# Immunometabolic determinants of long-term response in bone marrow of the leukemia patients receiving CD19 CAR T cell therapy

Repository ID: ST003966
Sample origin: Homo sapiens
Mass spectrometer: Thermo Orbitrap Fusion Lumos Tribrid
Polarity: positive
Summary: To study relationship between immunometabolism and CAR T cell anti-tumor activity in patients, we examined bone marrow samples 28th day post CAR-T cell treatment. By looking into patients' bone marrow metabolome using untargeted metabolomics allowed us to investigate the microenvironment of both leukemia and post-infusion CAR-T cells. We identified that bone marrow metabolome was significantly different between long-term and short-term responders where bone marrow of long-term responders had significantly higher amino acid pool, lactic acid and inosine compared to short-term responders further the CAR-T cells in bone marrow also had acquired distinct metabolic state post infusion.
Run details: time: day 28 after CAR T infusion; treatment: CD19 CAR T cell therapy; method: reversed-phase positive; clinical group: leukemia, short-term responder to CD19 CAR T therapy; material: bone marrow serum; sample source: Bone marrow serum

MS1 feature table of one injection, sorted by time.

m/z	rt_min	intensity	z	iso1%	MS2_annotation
1261.9290	7.83	7.6e6	-	-
1104.6904	7.83	7.2e6	-	-
1103.9371	7.83	7.0e6	-	-
1104.1888	7.84	1.7e7	-	-
1104.3143	7.84	1.7e7	-	-
981.6143	7.84	1.1e7	3	90
1104.0640	7.84	1.0e7	2	118
981.5016	7.84	9.7e6	3	143
981.3907	7.84	7.0e6	3	196
1261.7840	7.84	6.5e6	-	-
985.9448	7.85	1.4e7	3	136
178.2903	7.85	1.3e7	-	-
1109.8113	7.85	7.3e6	-	-
1109.4381	7.85	2.7e7	-	-
1109.3131	7.85	2.6e7	-	-
1109.0628	7.85	2.0e7	2	105
986.0568	7.85	1.9e7	3	109
1109.6887	7.85	1.5e7	-	-
985.8347	7.85	1.2e7	3	199
1267.7857	7.85	1.1e7	-	-
971.8292	7.85	8.4e6	-	-
1109.1879	7.86	2.7e7	-	-
1267.3558	7.86	8.4e6	-	-
1267.6432	7.86	8.3e6	-	-
1267.9289	7.86	7.8e6	-	-
887.6508	7.86	6.7e6	-	-
1267.4970	7.86	6.0e6	-	-
1108.9354	7.87	1.2e7	1	57
1093.1813	7.87	1.1e7	-	-
971.7163	7.87	1.0e7	-	-
1093.4303	7.87	8.3e6	-	-
971.9390	7.87	7.9e6	-	-
869.0412	7.87	6.8e6	-	-
1102.5616	7.88	7.9e7	-	-
1101.8099	7.88	6.6e7	2	202
980.0556	7.88	6.6e7	-	-
1259.6397	7.88	5.5e7	-	-
1102.6863	7.88	4.8e7	-	-
1259.7830	7.88	4.2e7	-	-
1259.0671	7.88	2.7e7	1	76
979.3885	7.88	1.6e7	-	-
178.2869	7.88	1.6e7	-	-
881.8504	7.88	1.5e7	-	-
1093.3063	7.88	1.2e7	-	-
1469.2449	7.88	1.0e7	-	-
1107.3124	7.88	9.0e6	-	-
1469.5783	7.88	7.4e6	-	-
1102.1858	7.89	1.5e8	1	6
1102.0606	7.89	1.4e8	1	6
1101.9352	7.89	1.0e8	2	107
979.7214	7.89	7.5e7	-	-
1259.4969	7.89	6.8e7	-	-
979.6103	7.89	6.3e7	3	142
1086.1792	7.89	5.4e7	-	-
1259.3536	7.89	4.8e7	1	21
1259.2106	7.89	4.4e7	1	40
1085.9288	7.89	4.1e7	2	108
979.4991	7.89	3.3e7	3	268
1101.6852	7.89	3.2e7	-	-
1086.5548	7.89	3.1e7	-	-
1259.9261	7.89	3.0e7	-	-
1241.3466	7.89	2.5e7	-	-
1086.6805	7.89	2.3e7	-	-
881.9510	7.89	2.1e7	-	-
965.3821	7.89	2.0e7	3	144
980.3898	7.89	1.9e7	-	-
1240.9160	7.89	1.5e7	1	46
882.0504	7.89	1.5e7	-	-
965.2712	7.89	1.2e7	3	224
1241.6324	7.89	1.2e7	-	-
881.7495	7.89	1.0e7	-	-
1107.1875	7.89	1.0e7	-	-
1258.9252	7.89	1.0e7	-	-
1085.6782	7.89	9.9e6	-	-
1107.0618	7.89	8.8e6	2	146
1240.6319	7.89	7.4e6	-	-
881.6498	7.89	7.2e6	2	161
1086.0538	7.90	5.6e7	-	-
965.4935	7.90	3.0e7	-	-
1085.8032	7.90	3.0e7	2	174
1241.2027	7.90	2.6e7	-	-
1241.0587	7.90	2.5e7	-	-
965.8273	7.90	2.0e7	-	-
1241.4885	7.90	1.8e7	-	-
869.2431	7.90	8.7e6	-	-
1265.2118	7.90	8.1e6	-	-
1091.4301	7.90	8.1e6	-	-
984.2789	7.90	7.6e6	-	-
1240.7738	7.90	7.3e6	1	117
1101.5593	7.90	6.4e6	-	-
1125.4439	7.90	6.3e6	-	-
1083.0632	7.96	1.1e7	-	-
1082.9373	7.96	8.8e6	-	-
1082.8126	7.96	8.6e6	-	-
1083.1879	7.96	7.7e6	-	-
1160.8644	8.05	7.6e6	-	-
1088.4358	8.06	6.1e6	-	-
1087.2473	8.07	3.0e7	1	27
1023.3508	8.07	2.7e7	1	25
1159.4623	8.07	2.2e7	-	-
1087.1221	8.07	2.2e7	-	-
1159.7970	8.07	2.1e7	-	-
1023.4692	8.07	2.0e7	-	-
1087.3103	8.07	1.9e7	1	42
1159.5961	8.07	1.8e7	1	36
1023.2327	8.07	1.8e7	1	15
1087.1853	8.07	1.7e7	1	35
1242.3527	8.07	1.6e7	-	-
1087.0594	8.07	1.6e7	-	-
1023.1144	8.07	1.6e7	-	-
1150.8587	8.07	1.6e7	-	-
1023.1736	8.07	1.5e7	-	-
1242.4262	8.07	1.5e7	-	-
1150.9257	8.07	1.5e7	-	-
1015.8785	8.07	1.5e7	-	-
1159.3956	8.07	1.4e7	3	130
1242.2815	8.07	1.4e7	-	-
1079.0560	8.07	1.4e7	-	-
1079.2454	8.07	1.4e7	-	-
1242.2104	8.07	1.4e7	-	-
966.3868	8.07	1.3e7	-	-
1159.3279	8.07	1.2e7	3	176
178.2890	8.07	1.1e7	-	-
1242.1374	8.07	1.1e7	2	107
1015.9957	8.07	1.1e7	-	-
1449.0759	8.07	1.0e7	-	-
1086.8697	8.07	1.0e7	2	141
1015.6414	8.07	9.7e6	-	-
1233.0621	8.07	9.5e6	2	78
1023.5889	8.07	9.5e6	-	-
1449.4097	8.07	9.2e6	-	-
966.6103	8.07	8.9e6	-	-
1328.0661	8.07	8.6e6	-	-
1233.4227	8.07	8.6e6	-	-
1242.7114	8.07	7.3e6	-	-
1086.9336	8.07	7.1e6	2	176
1337.5312	8.07	6.7e6	-	-
1150.7254	8.07	6.4e6	3	301
1160.9982	8.07	6.0e6	1	52
1337.7637	8.07	6.0e6	-	-
1159.5286	8.07	1.9e7	1	28
1086.9954	8.07	1.7e7	-	-
1023.2920	8.07	1.5e7	-	-
1078.9931	8.07	1.4e7	2	82
1023.4100	8.07	1.4e7	1	50
1015.7586	8.07	1.3e7	-	-
1151.3277	8.07	1.3e7	-	-
1159.8653	8.07	1.2e7	-	-
1233.1353	8.07	1.2e7	-	-
1079.1820	8.07	1.2e7	-	-
1015.9378	8.07	1.2e7	-	-
1151.1936	8.07	1.1e7	-	-
1015.8188	8.07	1.1e7	-	-
1233.2040	8.07	1.1e7	-	-
1079.3071	8.07	1.1e7	-	-
178.2868	8.07	1.1e7	-	-
966.4976	8.07	1.1e7	1	19
1087.6231	8.07	1.1e7	-	-
1023.5287	8.07	1.1e7	1	40
966.4432	8.07	1.1e7	-	-
1079.3700	8.07	1.0e7	-	-
1079.4322	8.07	8.7e6	-	-
1233.2779	8.07	8.6e6	-	-
966.3292	8.07	8.6e6	1	72
959.3856	8.07	8.1e6	-	-
1337.9182	8.07	8.0e6	-	-
1242.0656	8.07	7.6e6	2	208
1023.6471	8.07	7.6e6	-	-
1438.7397	8.07	7.2e6	-	-
959.4403	8.07	7.1e6	-	-
1015.5824	8.07	7.1e6	-	-
959.5521	8.07	7.0e6	-	-
1150.9923	8.08	1.4e7	-	-
1079.1186	8.08	1.4e7	-	-
966.5547	8.08	1.2e7	-	-
1242.4969	8.08	1.0e7	-	-
1015.7005	8.08	9.8e6	-	-
1087.4983	8.08	9.5e6	-	-
1159.9300	8.08	9.0e6	-	-
1023.0557	8.08	6.9e6	-	-
1015.5229	8.08	6.6e6	-	-
1337.6860	8.08	6.4e6	-	-
1438.3202	8.08	6.3e6	-	-
959.3289	8.09	1.0e7	-	-
1151.2607	8.09	9.6e6	-	-
915.7895	8.09	6.4e6	-	-
316.2483	8.11	6.2e6	-	-	CAR 10:0, C17H33NO4 [M+H]+
226.1804	8.21	6.8e6	-	-	C13H24NO2+
412.2847	8.31	1.2e7	1	29	C26H38NO3+
466.3161	8.31	8.6e6	1	30	glycocholic acid, C26H43NO6 [M+H]+
430.2951	8.31	7.3e6	-	-	C26H40NO4+
274.2741	8.32	1.6e7	-	-
439.1884	8.38	1.0e8	2	50
351.1722	8.38	8.0e7	2	41
342.1669	8.38	1.5e7	2	35
877.3687	8.39	2.6e7	1	51
616.1769	8.39	7.9e6	1	38
583.2550	8.52	2.8e7	1	35
228.1960	8.65	1.0e7	1	14	C13H26NO2+
633.2554	8.68	6.7e6	1	37
